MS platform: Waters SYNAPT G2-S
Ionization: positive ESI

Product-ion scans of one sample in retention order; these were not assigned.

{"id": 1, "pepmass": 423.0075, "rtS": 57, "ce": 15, "msms": [[106.979,19],[111.076,21],[117.119,15],[118.025,21],[124.991,100],[126.949,14],[134.989,16],[136.934,13],[140.923,17],[140.962,19],[142.011,45],[142.052,15],[150.968,23],[150.979,23],[152.985,21],[163.012,16],[164.919,19],[166.966,19],[168.979,23],[170.029,19],[175.980,19],[187.959,17],[199.046,14],[199.999,15],[205.040,18],[211.058,24],[230.061,14],[231.083,15],[234.008,20],[237.989,17],[249.075,14],[303.107,37],[363.114,15],[363.122,36],[363.132,14],[406.130,15]]}

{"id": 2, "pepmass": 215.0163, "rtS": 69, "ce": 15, "msms": [[100.933,53],[106.064,57],[110.062,21],[118.067,31],[119.048,31],[120.044,35],[123.068,16],[124.009,14],[124.990,14],[125.015,23],[131.090,15],[132.906,13],[136.078,17],[136.928,27],[136.934,76],[138.053,22],[138.077,13],[138.080,31],[139.009,26],[139.063,13],[146.057,19],[146.075,28],[153.000,23],[153.024,20],[154.902,16],[171.151,51],[172.060,22],[174.977,22],[175.011,22],[178.012,13],[196.972,23],[203.026,100],[204.021,22]]}

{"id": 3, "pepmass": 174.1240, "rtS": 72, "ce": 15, "msms": [[114.846,17],[114.968,9],[117.055,9],[118.063,20],[134.058,14],[134.926,23],[136.046,13],[136.925,11],[136.934,13],[137.858,13],[139.930,22],[144.098,13],[148.075,9],[151.057,11],[151.976,17],[156.037,8],[156.113,11],[156.964,13],[158.062,25],[160.076,14],[174.127,100]]}

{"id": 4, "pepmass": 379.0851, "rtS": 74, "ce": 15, "msms": [[110.069,32],[118.919,38],[134.053,27],[139.005,46],[142.098,27],[146.028,25],[152.004,33],[152.902,25],[160.073,23],[164.982,22],[165.021,23],[165.042,25],[169.042,24],[173.998,26],[174.997,21],[176.992,28],[180.974,28],[189.046,25],[189.993,31],[191.928,28],[196.886,28],[200.079,23],[204.086,21],[206.080,84],[210.005,24],[220.997,34],[234.059,24],[236.992,43],[238.001,22],[265.024,27],[274.893,36],[277.050,23],[282.988,35],[289.148,25],[302.993,30],[379.083,100]]}

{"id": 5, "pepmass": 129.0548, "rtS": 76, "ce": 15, "msms": [[114.033,100],[123.617,19],[129.053,25]]}

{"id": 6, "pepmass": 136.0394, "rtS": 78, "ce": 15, "msms": [[109.031,100]]}

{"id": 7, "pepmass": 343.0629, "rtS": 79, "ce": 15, "msms": [[110.061,43],[112.007,37],[117.918,29],[123.068,37],[126.912,52],[132.042,28],[136.075,61],[137.988,28],[138.060,33],[150.921,39],[152.073,58],[153.030,62],[159.984,59],[162.970,32],[164.986,43],[165.103,41],[167.027,27],[167.035,41],[167.056,29],[170.913,34],[174.876,33],[178.994,28],[181.018,32],[182.977,38],[183.032,88],[183.038,100],[191.045,28],[196.044,49],[202.961,29],[214.050,35],[220.052,35],[220.986,49],[234.082,44],[243.068,77],[243.083,38],[293.061,68]]}

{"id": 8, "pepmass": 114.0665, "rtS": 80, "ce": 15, "msms": [[103.184,46],[107.496,100],[109.806,33],[114.069,41]]}

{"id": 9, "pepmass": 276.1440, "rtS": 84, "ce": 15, "msms": [[103.041,19],[108.044,16],[115.038,45],[130.982,16],[134.071,26],[136.052,16],[136.076,63],[136.959,16],[137.046,15],[137.069,16],[139.992,17],[143.048,15],[144.101,85],[144.131,17],[145.110,15],[153.060,18],[171.092,96],[173.051,19],[173.108,21],[175.968,28],[177.018,19],[188.038,22],[188.118,44],[191.012,43],[198.048,32],[199.061,100],[201.047,60],[230.047,17],[234.118,17],[236.941,17],[255.994,27],[259.149,22],[259.193,17],[260.104,63],[261.042,19],[276.142,97]]}

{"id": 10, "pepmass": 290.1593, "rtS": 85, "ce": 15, "msms": [[101.059,100],[102.064,39],[103.037,34],[103.054,34],[105.042,26],[122.016,33],[123.056,27],[135.040,34],[136.930,67],[138.951,32],[152.017,31],[152.071,27],[159.032,33],[159.929,34],[169.075,31],[176.964,28],[182.997,41],[189.048,41],[190.173,26],[195.094,65],[202.910,44],[203.056,31],[203.073,47],[206.023,41],[211.020,29],[213.076,40],[214.088,33],[214.871,41],[215.087,27],[216.093,34],[229.110,39],[233.010,29],[251.980,75],[253.070,27],[273.065,38],[290.156,65]]}

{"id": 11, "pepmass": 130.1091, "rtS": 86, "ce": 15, "msms": [[130.110,100]]}

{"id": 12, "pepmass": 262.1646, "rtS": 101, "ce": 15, "msms": [[100.991,19],[107.049,39],[108.054,39],[109.054,18],[110.977,24],[111.997,18],[115.022,20],[115.955,16],[119.031,28],[123.955,20],[128.037,16],[128.999,15],[130.062,15],[130.175,15],[131.017,21],[134.046,23],[137.062,23],[144.095,20],[144.103,30],[145.101,20],[150.115,29],[152.071,16],[160.026,20],[160.112,29],[165.117,15],[168.086,40],[173.069,17],[179.004,21],[185.025,17],[185.081,28],[188.110,25],[202.972,23],[204.124,20],[219.075,23],[254.840,21],[262.166,100]]}

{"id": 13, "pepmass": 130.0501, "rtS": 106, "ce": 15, "msms": [[103.055,100],[104.050,77],[113.080,56],[117.056,29]]}

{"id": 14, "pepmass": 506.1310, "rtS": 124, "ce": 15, "msms": [[209.047,5],[261.042,8],[287.058,58],[288.062,9],[289.055,17],[313.073,5],[330.100,100],[331.103,17],[332.097,32],[333.100,4],[506.131,25]]}

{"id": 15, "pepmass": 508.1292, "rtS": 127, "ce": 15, "msms": [[120.083,10],[152.037,7],[170.071,11],[197.015,8],[201.056,7],[209.047,8],[241.072,8],[242.081,8],[255.068,7],[263.045,9],[273.046,15],[273.146,6],[287.058,15],[288.064,8],[289.055,56],[290.058,21],[310.167,6],[314.097,8],[314.170,7],[315.071,10],[316.108,59],[317.115,10],[319.153,7],[330.099,14],[330.108,7],[331.106,42],[332.096,100],[333.097,28],[335.159,17],[445.276,8],[451.121,12],[451.133,25],[452.129,13],[492.140,33],[493.143,7],[508.132,23]]}

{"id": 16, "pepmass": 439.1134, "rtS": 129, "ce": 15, "msms": [[204.033,10],[217.041,6],[245.072,42],[246.076,6],[287.082,10],[421.103,100],[422.106,20],[439.113,8]]}

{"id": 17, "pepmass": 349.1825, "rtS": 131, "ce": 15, "msms": [[124.056,9],[135.043,6],[147.042,6],[164.072,7],[170.059,11],[173.050,6],[186.091,8],[187.061,6],[190.053,7],[215.060,8],[217.042,6],[217.107,7],[218.047,9],[231.050,14],[231.062,7],[232.059,100],[232.103,6],[233.061,94],[234.062,9],[244.095,6],[245.072,10],[249.069,7],[289.157,7],[296.128,7],[312.134,12],[314.128,13],[315.135,30],[316.128,24],[316.136,81],[317.131,12],[317.138,10],[319.173,6],[330.120,10],[332.142,34],[334.144,7],[349.179,10]]}

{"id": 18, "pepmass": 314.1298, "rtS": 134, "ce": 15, "msms": [[128.049,5],[144.080,5],[155.058,10],[160.021,5],[163.063,7],[164.067,6],[172.056,10],[173.059,10],[175.066,6],[187.006,6],[193.965,10],[201.060,7],[201.084,5],[203.098,7],[209.093,6],[217.041,12],[217.985,5],[226.064,5],[226.094,6],[228.066,7],[231.057,100],[232.059,13],[252.112,5],[253.082,5],[262.079,6],[267.096,7],[272.117,13],[286.134,8],[294.120,7],[294.129,5],[295.128,24],[295.136,17],[296.127,9],[297.129,10],[300.113,31],[314.129,65]]}

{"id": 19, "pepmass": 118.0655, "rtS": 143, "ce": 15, "msms": [[103.055,44],[104.050,56],[118.067,100]]}

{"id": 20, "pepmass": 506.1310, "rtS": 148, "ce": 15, "msms": [[261.042,9],[287.058,59],[288.061,10],[289.055,21],[313.073,9],[315.072,4],[330.100,100],[331.103,20],[332.098,28],[333.101,7],[451.215,4],[506.130,27]]}

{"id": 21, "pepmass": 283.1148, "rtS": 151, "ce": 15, "msms": [[103.056,27],[104.031,8],[115.056,13],[116.049,9],[117.056,10],[118.064,14],[120.080,20],[123.046,13],[123.052,14],[130.052,8],[130.064,8],[143.000,9],[143.070,12],[144.043,8],[144.105,7],[145.078,34],[157.076,23],[158.085,16],[170.074,9],[170.081,11],[172.086,85],[173.096,11],[173.107,57],[198.066,30],[198.102,13],[200.040,11],[203.062,9],[214.767,9],[223.124,9],[226.099,9],[229.111,12],[231.099,8],[237.123,14],[243.088,37],[244.111,15],[283.114,100]]}

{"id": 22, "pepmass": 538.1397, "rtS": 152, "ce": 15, "msms": [[155.156,5],[159.042,5],[200.987,6],[201.051,5],[203.098,7],[229.043,7],[244.063,7],[258.082,6],[270.116,6],[271.088,95],[271.095,32],[300.110,11],[319.066,10],[320.072,7],[325.156,5],[344.090,7],[344.105,11],[345.105,6],[346.142,5],[347.051,6],[348.135,100],[350.063,6],[361.113,9],[362.108,35],[363.112,7],[365.117,12],[366.142,17],[366.152,12],[376.130,7],[478.162,10],[495.272,16],[499.107,6],[499.121,5],[521.140,7],[524.152,5],[524.172,9]]}

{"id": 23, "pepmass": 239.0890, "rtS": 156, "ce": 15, "msms": [[100.076,100],[111.077,35],[113.978,39],[115.054,88],[119.062,33],[120.975,55],[122.064,45],[126.052,47],[128.063,58],[134.900,53],[135.061,36],[137.059,51],[144.078,66],[148.098,32],[149.106,79],[151.073,38],[153.066,56],[154.077,54],[158.018,73],[160.798,46],[161.994,40],[164.130,36],[165.100,46],[165.109,33],[168.944,35],[178.063,33],[180.081,51],[182.976,38],[191.245,76],[193.095,33],[206.149,35],[210.092,42],[217.023,48],[218.989,35],[225.086,54],[235.107,45]]}

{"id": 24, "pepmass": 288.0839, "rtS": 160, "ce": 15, "msms": [[115.054,46],[117.067,4],[118.065,4],[129.059,6],[130.064,27],[140.050,12],[142.067,18],[143.073,15],[144.081,21],[154.066,6],[156.078,5],[161.063,7],[167.074,10],[168.082,8],[170.061,100],[171.062,11],[171.067,10],[175.062,7],[184.072,4],[184.077,8],[189.045,15],[191.060,9],[197.081,4],[203.061,21],[204.068,5],[205.077,23],[213.081,4],[217.041,7],[231.092,6],[233.073,6],[245.109,34],[248.125,6],[268.144,9],[269.148,5],[271.087,9],[288.082,8]]}

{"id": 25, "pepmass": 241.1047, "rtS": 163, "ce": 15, "msms": [[106.064,46],[117.056,33],[117.069,23],[126.053,53],[128.061,37],[130.065,48],[134.098,25],[137.059,26],[144.080,70],[148.052,28],[149.059,23],[149.096,27],[152.060,27],[154.066,100],[160.037,23],[162.031,26],[163.006,24],[163.806,24],[164.958,28],[165.176,34],[167.070,29],[167.074,31],[167.883,22],[169.080,30],[171.050,25],[171.088,23],[176.079,26],[176.998,37],[183.105,31],[189.047,49],[193.079,29],[196.072,44],[199.078,50],[200.064,22],[210.072,23],[214.062,26]]}

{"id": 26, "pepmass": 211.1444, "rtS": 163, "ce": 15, "msms": [[103.053,23],[107.091,25],[109.065,50],[109.073,24],[118.921,26],[121.062,35],[122.970,23],[123.013,27],[124.089,45],[126.047,33],[127.053,30],[128.063,23],[128.118,27],[130.065,88],[134.061,68],[136.073,65],[136.101,27],[138.124,33],[139.050,35],[141.073,23],[141.089,24],[143.074,44],[147.082,23],[148.990,39],[155.083,85],[158.070,23],[164.102,62],[165.036,53],[165.055,35],[167.062,95],[167.069,29],[182.106,29],[183.147,45],[184.063,35],[184.077,33],[185.063,100]]}

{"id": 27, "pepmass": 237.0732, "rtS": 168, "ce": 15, "msms": [[105.072,46],[106.065,50],[109.101,43],[119.084,96],[128.063,43],[134.004,43],[135.041,46],[135.985,100],[137.096,79],[146.064,46],[151.074,50],[152.061,91],[153.021,50],[154.941,39],[155.069,51],[158.099,68],[159.081,61],[162.136,43],[165.027,45],[167.075,79],[168.927,53],[169.098,46],[172.988,52],[177.128,46],[177.819,41],[178.015,77],[178.063,80],[180.087,91],[183.050,66],[193.033,52],[194.023,59],[196.077,41],[198.081,57],[221.096,45],[221.129,41],[237.074,41]]}

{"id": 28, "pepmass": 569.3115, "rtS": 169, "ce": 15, "msms": [[569.312,100]]}

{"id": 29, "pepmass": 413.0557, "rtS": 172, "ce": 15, "msms": [[209.047,27],[210.050,8],[246.014,10],[263.039,13],[264.044,4],[287.056,12],[287.062,4],[288.059,6],[289.055,100],[290.058,30],[315.070,11],[330.100,11],[331.104,6],[332.097,95],[333.100,35]]}

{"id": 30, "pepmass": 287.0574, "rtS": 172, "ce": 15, "msms": [[102.046,6],[105.069,8],[126.048,3],[153.054,5],[153.059,4],[162.062,5],[163.006,10],[169.077,4],[180.046,7],[181.050,8],[188.029,4],[188.067,4],[190.011,4],[199.076,3],[200.072,6],[201.086,5],[203.061,13],[204.070,5],[204.078,5],[205.078,21],[209.047,52],[209.053,9],[210.047,4],[224.092,4],[229.040,5],[230.102,3],[244.015,17],[244.117,5],[245.102,8],[245.110,17],[246.017,5],[252.091,4],[259.123,4],[271.089,3],[273.069,9],[287.057,100]]}

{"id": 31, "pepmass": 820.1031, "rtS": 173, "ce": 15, "msms": [[158.902,12],[214.046,14],[221.075,17],[222.082,23],[223.062,17],[232.986,100],[245.048,15],[246.079,14],[250.037,17],[309.072,16],[309.084,12],[330.098,50],[332.097,24],[368.027,21],[373.820,17],[378.992,12],[382.092,18],[398.116,20],[411.148,15],[426.112,13],[442.980,18],[442.988,17],[462.027,20],[462.049,15],[492.968,19],[501.162,12],[514.909,15],[546.075,14],[551.087,17],[590.011,16],[605.473,19],[611.011,13],[623.116,16],[647.958,18],[682.039,17],[801.172,16]]}

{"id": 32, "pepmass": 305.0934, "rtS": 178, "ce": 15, "msms": [[115.073,14],[121.032,13],[125.010,12],[128.063,16],[134.070,19],[141.068,12],[145.070,11],[146.086,9],[147.012,40],[147.984,45],[152.055,10],[154.063,9],[162.003,10],[162.057,28],[163.006,100],[165.021,12],[172.046,12],[174.023,9],[174.094,9],[180.071,37],[188.009,9],[217.041,54],[217.144,12],[218.042,10],[218.048,16],[218.104,9],[221.048,11],[226.967,28],[233.019,17],[234.013,9],[257.148,9],[264.055,12],[268.108,19],[287.083,52],[288.082,8],[305.097,18]]}

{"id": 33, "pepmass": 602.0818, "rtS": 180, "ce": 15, "msms": [[175.086,4],[260.035,9],[261.042,24],[263.039,8],[285.042,6],[287.057,17],[289.056,4],[313.074,5],[328.083,10],[346.095,100],[347.099,16],[348.093,34],[426.051,90],[427.054,19],[428.048,32],[429.053,5],[602.081,6]]}

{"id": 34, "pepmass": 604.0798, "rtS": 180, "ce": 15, "msms": [[175.087,6],[261.043,8],[262.034,9],[262.044,4],[263.038,19],[287.059,7],[289.053,14],[315.073,4],[330.082,13],[342.999,4],[346.094,20],[347.097,37],[348.091,100],[349.092,8],[349.099,9],[426.051,8],[427.056,26],[428.049,99],[429.050,25],[430.041,6],[604.076,9]]}

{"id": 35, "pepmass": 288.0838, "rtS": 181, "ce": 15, "msms": [[115.054,28],[116.059,15],[126.048,27],[129.052,16],[144.080,13],[151.076,14],[156.081,14],[159.013,30],[161.026,17],[162.006,14],[167.064,14],[176.073,40],[177.060,20],[185.068,18],[187.114,23],[189.045,36],[190.014,14],[190.087,25],[199.066,29],[202.033,16],[203.042,13],[203.062,36],[204.069,41],[205.054,15],[205.078,34],[206.079,23],[209.045,30],[215.062,18],[220.066,19],[226.041,19],[231.092,37],[245.091,20],[245.106,100],[245.113,19],[268.143,40],[274.106,17]]}

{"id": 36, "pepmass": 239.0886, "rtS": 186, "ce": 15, "msms": [[101.974,46],[118.066,54],[121.042,52],[126.012,86],[128.063,44],[130.063,48],[130.067,94],[132.044,48],[133.034,69],[134.057,67],[136.989,54],[138.013,42],[148.050,44],[149.904,67],[151.010,42],[162.976,90],[166.063,44],[167.018,69],[167.074,92],[168.924,46],[174.065,100],[176.025,48],[178.030,46],[179.089,42],[184.015,50],[188.008,42],[190.059,52],[197.055,79],[202.056,62],[211.013,58],[215.175,50],[220.077,50],[227.060,46],[228.071,67],[233.037,42],[234.986,100]]}

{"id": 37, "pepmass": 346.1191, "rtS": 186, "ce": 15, "msms": [[107.084,15],[115.057,14],[124.951,16],[128.064,20],[130.052,14],[133.062,14],[138.928,16],[153.069,21],[155.087,24],[169.119,69],[170.123,23],[174.874,13],[190.072,15],[191.106,22],[199.020,13],[201.085,16],[201.166,13],[209.023,16],[211.929,19],[217.037,33],[217.044,21],[223.099,14],[225.128,20],[229.121,19],[235.017,19],[241.109,14],[245.067,18],[246.043,23],[256.945,14],[257.072,100],[257.083,32],[258.071,15],[305.981,13],[315.099,19],[331.118,15],[333.093,14]]}

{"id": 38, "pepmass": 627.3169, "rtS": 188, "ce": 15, "msms": [[149.097,1],[152.109,2],[189.051,3],[189.056,3],[190.057,2],[227.178,1],[268.070,2],[274.143,13],[275.145,4],[275.154,2],[314.131,4],[370.003,1],[416.068,1],[450.172,5],[451.176,5],[453.209,1],[507.781,1],[569.313,33],[570.309,5],[570.321,2],[627.315,100]]}

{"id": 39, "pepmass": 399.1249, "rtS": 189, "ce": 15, "msms": [[121.099,26],[146.022,27],[146.060,24],[147.087,28],[149.097,54],[178.944,35],[181.018,24],[195.075,23],[207.072,41],[209.084,23],[212.059,21],[217.032,31],[218.998,23],[223.096,57],[227.126,51],[229.080,24],[229.157,23],[231.058,31],[236.983,21],[258.032,23],[258.993,21],[260.174,21],[268.097,21],[269.941,28],[298.044,35],[302.035,32],[312.115,58],[313.121,23],[314.127,100],[323.069,24],[329.747,24],[342.070,59],[356.060,23],[356.081,30],[366.094,63],[375.048,34]]}

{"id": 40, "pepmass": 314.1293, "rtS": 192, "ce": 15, "msms": [[113.098,16],[119.082,20],[120.084,21],[120.974,24],[125.069,16],[127.047,18],[128.063,29],[134.041,25],[146.053,20],[148.084,16],[153.061,22],[156.140,18],[165.069,27],[170.057,31],[170.111,16],[171.112,17],[180.045,34],[183.089,16],[188.039,19],[191.236,22],[194.105,18],[196.083,21],[205.111,24],[207.072,16],[209.046,100],[210.052,21],[215.103,19],[222.107,19],[235.063,16],[244.019,22],[252.109,23],[270.031,19],[273.018,19],[280.032,26],[285.042,27],[291.739,20]]}
